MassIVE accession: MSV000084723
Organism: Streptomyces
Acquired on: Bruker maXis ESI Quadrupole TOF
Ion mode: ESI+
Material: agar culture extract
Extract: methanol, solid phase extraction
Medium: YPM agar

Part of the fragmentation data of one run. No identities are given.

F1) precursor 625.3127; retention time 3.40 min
625.3113 999
607.3006 111
622.0266 73
508.2717 66
491.2437 49
552.2628 34
623.0323 33
590.2715 27
525.2944 25
608.3085 24
581.3162 21
509.2177 19
579.3074 19

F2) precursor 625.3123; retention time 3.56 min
625.3125 999
622.0281 213
607.3028 127
508.2718 82
608.3032 72
491.2443 68
525.2931 51
623.0358 51
562.2798 47
540.0052 44
590.2721 43

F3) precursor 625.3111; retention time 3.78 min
625.3121 999
622.0273 210
607.2997 77
491.2428 76
623.0272 76
525.2968 73
606.2645 69
540.0013 67
562.2855 66
508.2686 55
590.2802 53

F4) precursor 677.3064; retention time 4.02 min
677.3056 999
659.2946 28

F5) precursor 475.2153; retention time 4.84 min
447.2202 999
475.2154 833
448.2231 295
419.2233 104
193.0956 63
265.1151 56
305.1118 56
449.2255 51

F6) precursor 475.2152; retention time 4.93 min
447.2195 999
475.2153 830
448.2231 314
419.2245 173
305.1112 55
193.0932 45
293.1083 43
247.1046 35
304.1276 34
265.1156 33
420.2327 33

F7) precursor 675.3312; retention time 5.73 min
675.3301 999
647.3351 115
405.2094 63
648.3402 26
293.1125 17
193.0965 17
493.2239 16
613.3309 16
505.2299 15
406.2130 13
631.3414 13
393.2126 12
365.2183 12
657.3186 12
407.2235 12
649.3416 9
632.3450 8

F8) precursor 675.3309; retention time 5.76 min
675.3302 999
647.3349 102
405.2092 65
648.3396 32
293.1095 28
631.3407 14
193.0959 14
493.2247 12
406.2133 9
465.2320 9
494.2232 8
649.3459 8
393.2085 8
265.1179 7
475.2138 6
658.3235 6
407.2206 6
505.2243 5
603.3439 5
362.1682 5

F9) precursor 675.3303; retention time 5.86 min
675.3289 999
647.3338 107
405.2103 74
648.3367 54
406.2146 34

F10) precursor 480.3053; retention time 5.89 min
480.3055 999
227.1625 255
296.1969 216
226.1551 164
156.1149 158
462.2957 74
285.7709 62
444.2809 61
463.2998 58
228.1657 51
184.1325 48
297.2015 41
208.1445 38
254.1733 38
420.2682 35
418.2990 28

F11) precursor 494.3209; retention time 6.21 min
494.3203 999
241.1792 198
240.1702 162
156.1146 158
310.2135 118
476.3105 110
311.2187 56
198.1521 49
477.3128 48
458.2977 47
157.1252 37

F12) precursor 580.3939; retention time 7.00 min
580.3939 999
310.2113 293
562.3827 279
563.3860 123
240.1716 122
544.3688 109
156.1153 101
394.2690 75
241.1777 51

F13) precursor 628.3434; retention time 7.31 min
431.2387 999
405.2602 229
432.2420 177
237.1342 166
596.3209 154
413.2282 134
406.2617 92
396.2039 88
158.9650 65
368.2079 65
297.1314 58
433.2433 55
194.1299 54
414.2227 50
183.0891 47

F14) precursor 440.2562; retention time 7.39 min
440.2566 999
402.7416 302
403.2419 205
431.2501 194
380.2542 164
431.7543 123
422.2460 121
422.7468 102
296.1960 80
381.2574 63
227.1640 61
297.2012 57
394.2641 54
310.2104 51
413.7446 49
393.7335 48

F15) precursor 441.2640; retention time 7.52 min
441.2640 999
403.7475 472
404.2492 267
404.7507 87
296.1970 82
380.2535 80
394.7430 55
432.2590 52
381.7535 42
395.2438 37
432.7597 36
382.2563 26
405.2514 25
381.2572 23
227.1626 22
436.2421 20
433.2622 17
297.1999 17
422.2428 17
226.1547 15

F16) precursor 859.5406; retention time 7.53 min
859.5387 999
784.5071 190
785.5104 117
296.1966 110
786.5116 46
380.2516 38
766.4971 37
297.1989 31
841.5267 30
857.5225 26
226.1557 22
741.5175 22
842.5281 21
740.5168 21
767.5010 16
227.1604 15
722.5040 14
381.2543 13
156.1143 10
723.5089 10
748.4839 9
843.5226 8

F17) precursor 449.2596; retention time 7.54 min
447.2632 999
409.7477 379
449.2570 197
446.2548 156
410.2495 134
296.1962 125
438.2571 84
226.1557 77
446.7574 60
410.7497 59
394.2683 58
310.2137 54
380.2539 53
156.1154 42
400.7411 42
440.2548 40
408.7401 39
227.1609 34
241.1798 34
297.1997 33
445.2511 33
399.2190 31

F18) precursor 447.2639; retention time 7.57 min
447.2630 999
409.7475 453
410.2490 194
296.1965 97
410.7498 87
394.2694 65
241.1787 61
310.2108 58
438.2573 53
438.7592 51
226.1549 46
442.7665 45
400.7422 40
380.2546 35
436.2436 34
156.1157 33
401.2447 32
429.7549 28
395.2711 25
311.2170 24
398.1904 24
445.2508 24

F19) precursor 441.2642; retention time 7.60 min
441.2636 999
403.7477 512
404.2496 256
380.2532 108
296.1963 87
404.7509 78
394.7425 67
432.2581 46
381.7533 45
405.2528 28
395.2438 28
432.7603 27
156.1147 24
297.2005 23
381.2560 23
227.1627 20
226.1549 19
382.2561 18
394.2666 18
309.2205 16
423.2545 15

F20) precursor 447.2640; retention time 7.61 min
447.2629 999
409.7473 507
410.2487 237
394.2688 120
296.1961 90
438.2588 69
410.7511 61
310.2105 58
241.1781 53
156.1145 50
395.2714 41
226.1547 38
442.7651 35
400.7400 34
398.1911 33
380.2523 30
409.2422 30
311.2159 28
445.2481 27
437.7467 26
297.1990 23
401.2440 22

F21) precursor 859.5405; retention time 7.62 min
859.5386 999
784.5070 190
296.1963 147
857.5240 138
785.5087 98
786.5166 42
856.5306 41
722.5115 40
740.5164 37
380.2535 35
766.4947 33
741.5235 31
156.1135 28
855.5411 26
226.1565 26
841.5296 25

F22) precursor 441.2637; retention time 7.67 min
441.2633 999
403.7479 514
296.1964 297
404.2491 273
380.2517 217
309.2201 180
439.2639 134
431.2504 122
404.7500 99
310.2181 84
227.1625 83
291.2113 69
297.2000 63
226.1533 62
394.7435 59
432.2570 56
394.2664 55
381.2582 48
431.7491 48
422.2452 41

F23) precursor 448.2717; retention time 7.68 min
448.2715 999
380.2527 22
296.1957 20
227.1620 16
439.2651 15
409.7481 13
411.2569 11
410.7560 10
226.1553 8
309.2214 8
439.7661 8
156.1144 7
381.2557 6
394.2709 6

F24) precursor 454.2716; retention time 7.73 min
454.2714 999
310.2119 53
394.2705 50
449.7742 44
241.1784 42
240.1706 42
156.1144 38
445.2668 32
311.2166 27
447.2522 26
450.2771 22
445.7693 19
412.7617 16
395.2728 14
451.2721 14
374.1548 14
275.1125 13
412.2602 13
242.1794 12
292.1982 11
436.2550 11

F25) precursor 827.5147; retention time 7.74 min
827.5130 999
825.4983 72
809.5002 60
366.2369 53
791.4880 50
296.1963 39
380.2520 31
810.5063 29
297.1977 19
367.2428 16

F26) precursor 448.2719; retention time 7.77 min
448.2711 999
410.7556 283
411.2576 149
310.2119 42
394.2685 40
439.2653 36
401.7501 35
411.7592 35
388.7607 29
439.7675 22
402.2518 21
240.1700 20
389.2618 17
395.2707 15
156.1141 14
241.1781 14
311.2142 14
380.2547 13
445.2514 11
379.7534 10
296.1956 10
309.2217 9

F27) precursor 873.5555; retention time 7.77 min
873.5560 999
798.5233 206
799.5261 111
310.2109 95
871.5422 80
394.2672 63
240.1724 49
754.5358 44
800.5255 38
855.5388 32
780.5156 29
781.5184 29
856.5475 28
784.5098 25
801.5259 24
311.2104 22
736.5225 21

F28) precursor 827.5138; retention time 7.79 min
827.5119 999
825.4960 114
809.5063 65
810.5042 57
296.1951 55
366.2374 46
297.2013 41
792.4981 32
226.1542 31

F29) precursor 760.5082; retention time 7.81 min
760.5078 999
742.5043 68
663.2946 62
677.3023 56
296.1979 47
381.2546 46

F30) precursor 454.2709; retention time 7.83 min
310.2115 999
241.1780 881
156.1150 648
240.1709 584
394.2673 463
446.2726 306
209.0684 303
311.2154 270
437.7710 202
235.0826 196
454.2715 154
157.1198 138
248.0919 132
